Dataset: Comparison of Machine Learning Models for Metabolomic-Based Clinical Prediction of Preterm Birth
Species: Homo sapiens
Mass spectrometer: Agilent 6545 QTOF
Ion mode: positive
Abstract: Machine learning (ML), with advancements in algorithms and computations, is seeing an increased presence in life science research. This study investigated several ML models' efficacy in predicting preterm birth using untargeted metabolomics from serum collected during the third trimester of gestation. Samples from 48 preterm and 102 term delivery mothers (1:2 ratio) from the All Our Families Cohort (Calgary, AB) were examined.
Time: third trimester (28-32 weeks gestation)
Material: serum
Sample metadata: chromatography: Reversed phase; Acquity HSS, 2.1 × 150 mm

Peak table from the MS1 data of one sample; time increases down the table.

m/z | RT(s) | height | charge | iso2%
723.428 | 732 | 5.2e2 | - | -
329.247 | 732 | 2.3e3 | 1 | -
441.202 | 732 | 1.6e3 | 1 | 21
356.351 | 732 | 5.2e2 | - | -
373.210 | 733 | 2.8e3 | 1 | -
333.276 | 733 | 9.9e2 | - | -
100.112 | 734 | 9.9e2 | - | -
509.380 | 734 | 9.0e2 | 1 | -
336.250 | 735 | 7.6e2 | - | -
515.369 | 735 | 5.9e2 | - | -
475.338 | 735 | 5.7e2 | - | -
352.177 | 735 | 3.1e3 | 1 | -
461.322 | 735 | 7.3e2 | - | -
311.150 | 735 | 1.5e3 | 1 | 33
379.137 | 736 | 5.4e2 | - | -
481.348 | 736 | 5.2e2 | - | -
535.396 | 736 | 1.3e3 | 1 | -
354.173 | 736 | 1.1e3 | - | -
111.020 | 736 | 5.4e2 | - | -
123.092 | 737 | 1.6e3 | - | -
525.350 | 738 | 7.3e2 | 2 | -
126.967 | 739 | 6.7e2 | - | -
520.581 | 739 | 8.0e2 | - | -
832.576 | 740 | 8.8e2 | 1 | -
513.353 | 741 | 6.2e2 | - | -
349.210 | 741 | 1.4e3 | - | -
451.302 | 741 | 9.3e2 | - | -
305.247 | 742 | 3.0e3 | 1 | -
487.338 | 742 | 1.2e3 | 1 | -
140.068 | 742 | 9.3e2 | - | -
539.369 | 742 | 7.7e2 | - | -
541.385 | 742 | 6.0e2 | - | -
417.198 | 742 | 6.9e2 | - | -
485.321 | 742 | 7.3e2 | - | -
508.580 | 743 | 7.2e2 | 1 | -
365.160 | 743 | 6.1e2 | - | -
429.153 | 743 | 8.7e2 | - | -
535.396 | 744 | 2.3e3 | - | -
381.203 | 745 | 1.3e3 | - | -
737.443 | 745 | 1.1e3 | 1 | -
383.200 | 745 | 5.3e2 | - | -
99.969 | 745 | 1.3e3 | - | -
143.959 | 745 | 2.6e3 | - | -
85.941 | 745 | 5.2e2 | - | -
98.961 | 746 | 2.6e3 | - | -
186.981 | 746 | 1.9e3 | - | -
145.955 | 746 | 1.0e3 | - | -
100.956 | 746 | 9.3e2 | - | -
139.987 | 746 | 9.0e2 | - | -
115.964 | 746 | 6.4e2 | - | -
243.884 | 746 | 5.2e2 | - | -
438.321 | 747 | 5.7e2 | - | -
451.302 | 748 | 1.2e3 | 1 | -
376.317 | 748 | 6.6e2 | - | -
727.273 | 748 | 1.4e3 | 1 | -
405.154 | 748 | 9.6e2 | - | -
951.562 | 748 | 9.1e2 | - | -
341.159 | 748 | 7.7e2 | - | -
539.368 | 748 | 8.0e2 | - | -
437.192 | 748 | 8.0e2 | - | -
568.565 | 748 | 7.3e2 | 1 | -
479.332 | 748 | 6.1e2 | - | -
537.408 | 748 | 5.9e2 | - | -
485.321 | 749 | 2.9e3 | 1 | -
533.380 | 749 | 1.1e3 | 1 | -
461.322 | 749 | 1.0e3 | - | -
343.221 | 749 | 8.4e2 | - | -
529.347 | 749 | 6.6e2 | - | -
577.405 | 749 | 6.2e2 | - | -
631.452 | 749 | 5.8e2 | - | -
707.374 | 749 | 5.5e2 | - | -
325.211 | 749 | 5.3e2 | - | -
557.379 | 749 | 3.7e3 | 1 | -
513.354 | 749 | 3.4e3 | 1 | -
511.336 | 749 | 1.9e3 | 1 | -
633.468 | 749 | 1.4e3 | 1 | -
491.369 | 749 | 1.3e3 | 1 | -
515.369 | 749 | 1.3e3 | 1 | -
303.153 | 749 | 1.2e3 | - | -
90.976 | 749 | 1.2e3 | - | -
581.377 | 749 | 1.0e3 | 1 | -
507.364 | 749 | 9.9e2 | 1 | -
563.425 | 749 | 8.6e2 | 1 | -
281.247 | 749 | 8.0e2 | - | -
475.338 | 749 | 7.5e2 | 1 | -
517.385 | 749 | 7.5e2 | - | -
507.303 | 749 | 7.4e2 | - | -
353.265 | 749 | 7.1e2 | - | -
393.198 | 749 | 6.2e2 | - | -
425.136 | 749 | 5.8e2 | - | -
451.338 | 749 | 5.5e2 | - | -
473.321 | 749 | 5.2e2 | - | -
537.350 | 749 | 5.2e2 | - | -
561.411 | 749 | 3.6e3 | 1 | -
140.068 | 749 | 1.4e3 | - | -
583.393 | 749 | 8.4e2 | 1 | -
541.384 | 749 | 8.4e2 | - | -
579.360 | 749 | 7.9e2 | - | -
266.173 | 749 | 7.4e2 | - | -
467.308 | 749 | 5.8e2 | - | -
531.363 | 750 | 2.4e3 | 1 | -
509.320 | 750 | 1.1e3 | - | -
553.344 | 750 | 6.8e2 | - | -
635.484 | 750 | 1.5e3 | 1 | -
340.165 | 751 | 7.6e2 | - | -
274.273 | 752 | 8.3e2 | - | -
381.203 | 752 | 6.2e2 | - | -
453.347 | 752 | 9.1e2 | - | -
512.429 | 752 | 5.8e2 | - | -
224.164 | 753 | 5.6e2 | - | -
510.413 | 753 | 5.9e2 | - | -
477.354 | 754 | 1.3e3 | 1 | -
69.994 | 754 | 5.6e2 | - | -
548.612 | 755 | 7.1e2 | - | -
139.987 | 756 | 9.0e2 | - | -
376.318 | 756 | 5.7e2 | - | -
99.969 | 756 | 1.2e3 | - | -
100.956 | 757 | 8.6e2 | - | -
145.955 | 757 | 1.0e3 | - | -
85.940 | 757 | 5.3e2 | - | -
140.995 | 757 | 9.8e2 | - | -
350.212 | 758 | 9.1e2 | 1 | -
413.323 | 758 | 3.3e3 | - | -
98.961 | 758 | 2.3e3 | - | -
243.884 | 758 | 7.3e2 | - | -
186.981 | 759 | 2.0e3 | - | -
143.959 | 759 | 2.5e3 | - | -
284.910 | 759 | 6.3e2 | - | -
115.964 | 759 | 5.7e2 | - | -
126.967 | 760 | 6.3e2 | - | -
536.611 | 760 | 6.3e2 | - | -
533.380 | 762 | 6.7e2 | - | -
363.182 | 764 | 3.7e3 | 1 | 37
487.338 | 764 | 1.1e3 | - | -
584.487 | 764 | 6.6e2 | - | -
541.385 | 764 | 6.1e2 | - | -
561.411 | 764 | 3.4e3 | - | -
409.328 | 764 | 2.3e3 | 1 | -
491.309 | 766 | 6.7e2 | - | -
535.324 | 766 | 1.0e3 | - | -
558.399 | 766 | 8.0e2 | 1 | -
431.383 | 768 | 5.6e2 | - | -
552.634 | 772 | 9.3e2 | - | -
521.419 | 774 | 1.9e3 | 1 | -
585.490 | 774 | 5.7e2 | - | -
431.383 | 775 | 9.8e2 | 1 | -
582.205 | 776 | 9.9e2 | 1 | 32
584.487 | 776 | 1.8e3 | - | -
559.130 | 776 | 1.1e3 | 1 | 37
554.174 | 777 | 6.6e2 | - | -
539.428 | 777 | 6.1e2 | - | -
408.307 | 777 | 2.6e3 | 1 | -
605.375 | 777 | 1.5e3 | 1 | -
266.172 | 777 | 6.9e2 | - | -
559.394 | 778 | 2.1e3 | 1 | -
541.385 | 778 | 1.9e3 | 1 | -
535.395 | 778 | 9.1e2 | - | -
557.378 | 778 | 5.4e2 | - | -
250.178 | 778 | 5.4e2 | - | -
489.354 | 778 | 3.7e3 | 1 | -
511.336 | 778 | 1.2e3 | 1 | -
633.468 | 778 | 1.2e3 | 1 | -
543.400 | 778 | 1.1e3 | 1 | -
635.483 | 778 | 1.0e3 | - | -
581.376 | 778 | 5.5e2 | - | -
586.503 | 778 | 1.9e3 | 1 | -
158.964 | 778 | 1.7e3 | - | -
90.976 | 778 | 1.6e3 | - | -
579.401 | 778 | 7.3e2 | - | -
631.452 | 778 | 6.5e2 | - | -
558.471 | 778 | 5.3e2 | - | -
140.068 | 779 | 9.3e2 | - | -
675.378 | 779 | 7.4e2 | - | -
281.247 | 779 | 6.3e2 | - | -
537.351 | 779 | 1.4e3 | 1 | -
613.442 | 779 | 1.2e3 | - | -
539.368 | 779 | 8.3e2 | - | -
565.382 | 779 | 5.6e2 | - | -
294.938 | 779 | 5.4e2 | - | -
493.325 | 779 | 1.4e3 | 1 | -
437.192 | 779 | 7.7e2 | - | -
469.325 | 779 | 5.6e2 | - | -
243.941 | 779 | 5.2e2 | - | -
226.951 | 780 | 2.5e3 | - | -
396.222 | 780 | 6.9e2 | - | -
533.380 | 780 | 5.2e2 | - | -
517.384 | 780 | 8.6e2 | - | -
397.215 | 781 | 1.1e3 | - | -
395.219 | 782 | 2.8e3 | - | -
143.959 | 784 | 1.1e3 | - | -
469.387 | 784 | 1.0e3 | 1 | -
99.969 | 784 | 6.4e2 | - | -
144.982 | 784 | 2.8e3 | - | -
514.445 | 784 | 2.2e3 | 1 | -
184.986 | 784 | 2.2e3 | - | -
186.981 | 784 | 9.6e2 | - | -
146.980 | 785 | 1.5e3 | - | -
216.923 | 786 | 6.9e2 | - | -
407.169 | 786 | 5.4e2 | - | -
406.328 | 786 | 1.8e3 | 1 | -
